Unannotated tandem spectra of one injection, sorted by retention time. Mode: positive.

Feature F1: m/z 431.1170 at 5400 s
413.1268 : 100%, 237.0758 : 83%, 320.9312 : 52%, 318.8831 : 30%, 414.2065 : 18%, 343.0899 : 17%, 311.3297 : 12%, 342.1385 : 11%, 209.0653 : 9%, 401.8427 : 8%, 371.1790 : 7%, 282.9335 : 5%, 375.2578 : 5%, 291.2183 : 5%, 315.1762 : 4%, 301.8457 : 4%, 221.0999 : 3%, 195.0839 : 3%

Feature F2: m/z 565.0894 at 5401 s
371.0784 : 100%, 547.5653 : 62%, 509.2575 : 57%, 548.5204 : 25%, 505.3024 : 16%, 281.3221 : 13%, 335.1776 : 13%, 299.3593 : 10%, 239.2100 : 9%, 477.4861 : 6%, 314.2363 : 5%, 241.2290 : 5%, 327.3983 : 5%, 311.0800 : 5%, 293.2393 : 4%, 313.2942 : 4%, 537.8023 : 4%, 225.2550 : 4%, 491.2901 : 4%, 419.1907 : 4%, 422.4787 : 4%, 294.2992 : 3%, 323.2584 : 3%, 529.4541 : 3%, 453.2520 : 3%, 487.7388 : 3%, 337.0912 : 3%, 255.2892 : 3%

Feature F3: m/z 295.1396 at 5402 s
178.9755 : 100%, 180.9178 : 71%, 116.9691 : 63%, 277.2131 : 23%, 235.0368 : 17%, 207.1018 : 14%, 95.0863 : 12%, 99.0809 : 12%, 150.9435 : 12%, 122.9122 : 11%, 123.0811 : 10%, 235.0044 : 10%, 171.9162 : 10%, 134.9625 : 9%, 92.0093 : 8%

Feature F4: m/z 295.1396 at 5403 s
277.1633 : 100%, 235.1078 : 22%, 278.2195 : 16%, 237.2261 : 16%, 253.0653 : 11%, 251.1447 : 8%, 249.2202 : 7%, 263.2083 : 6%, 181.0907 : 6%, 236.0635 : 5%, 268.1617 : 4%, 213.1710 : 4%, 109.0707 : 4%, 195.1035 : 4%, 185.2347 : 4%, 238.2693 : 3%, 267.2571 : 3%

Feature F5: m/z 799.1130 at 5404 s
781.6239 : 100%, 525.5856 : 90%, 571.4799 : 71%, 739.5682 : 59%, 780.5359 : 56%, 543.4910 : 50%, 741.6846 : 46%, 553.6433 : 43%, 552.6912 : 40%, 539.6429 : 36%, 654.6760 : 35%, 435.4792 : 33%, 595.6993 : 32%, 545.6449 : 30%, 464.5526 : 28%, 752.5752 : 28%, 524.6776 : 27%, 523.6539 : 27%, 551.4574 : 27%, 517.5070 : 26%, 605.4008 : 25%, 762.8862 : 25%, 587.1853 : 24%, 462.0957 : 24%, 429.1154 : 24%, 782.2354 : 24%, 542.5836 : 24%, 764.3302 : 23%

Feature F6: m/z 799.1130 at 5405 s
525.6193 : 100%, 781.9354 : 59%, 781.0128 : 45%, 552.6136 : 42%, 545.4678 : 37%, 553.6210 : 33%, 524.8412 : 27%, 516.5465 : 25%, 547.4224 : 23%, 766.6958 : 20%, 429.2681 : 20%, 537.6083 : 19%, 627.5374 : 18%, 604.7574 : 16%, 571.5127 : 14%, 736.3827 : 14%, 570.6915 : 13%, 599.8419 : 12%, 625.8671 : 11%, 666.5232 : 11%, 555.5245 : 11%, 639.6743 : 11%, 563.2915 : 10%, 367.3452 : 10%, 529.7004 : 10%, 762.5375 : 10%, 605.4871 : 10%, 510.6106 : 10%

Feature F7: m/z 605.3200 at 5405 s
605.3217 : 100%, 335.1806 : 99%, 279.1173 : 71%, 271.2083 : 62%, 215.1453 : 24%, 223.0544 : 13%, 243.1767 : 11%, 213.1665 : 10%, 297.1286 : 10%, 159.0821 : 10%, 549.2620 : 7%, 193.0422 : 6%, 493.1931 : 6%, 121.1021 : 5%, 95.0863 : 4%, 97.1021 : 4%, 109.1022 : 3%, 241.0650 : 3%

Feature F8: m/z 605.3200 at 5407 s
335.2394 : 100%, 549.2896 : 72%, 271.1985 : 54%, 279.0902 : 42%, 493.2561 : 30%, 545.4300 : 20%, 587.7198 : 16%, 297.2076 : 15%, 223.0943 : 11%, 243.2970 : 10%, 215.2104 : 9%, 241.1225 : 9%, 353.2109 : 8%, 588.6531 : 7%, 159.1511 : 6%, 586.6099 : 5%, 255.2500 : 5%, 437.0941 : 5%, 547.4077 : 5%, 343.2776 : 4%, 399.2200 : 4%, 577.5687 : 4%, 269.1934 : 4%, 559.6047 : 4%, 568.9106 : 4%, 544.7775 : 4%, 563.4557 : 3%, 411.2821 : 3%

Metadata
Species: Mus musculus
Mass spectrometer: LTQ Orbitrap Velos
Preparation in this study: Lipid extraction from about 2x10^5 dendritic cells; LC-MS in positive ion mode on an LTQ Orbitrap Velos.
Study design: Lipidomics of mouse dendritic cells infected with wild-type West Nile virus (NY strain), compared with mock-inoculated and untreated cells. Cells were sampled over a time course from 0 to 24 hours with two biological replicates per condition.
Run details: time: 8 h; material: dendritic cells; method: lipidomics, positive mode, LTQ Orbitrap Velos; treatment: West Nile virus wild type (WNV-NY)
Data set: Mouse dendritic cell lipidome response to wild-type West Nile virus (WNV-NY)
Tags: omics, proteomics, West Nile virus
Repository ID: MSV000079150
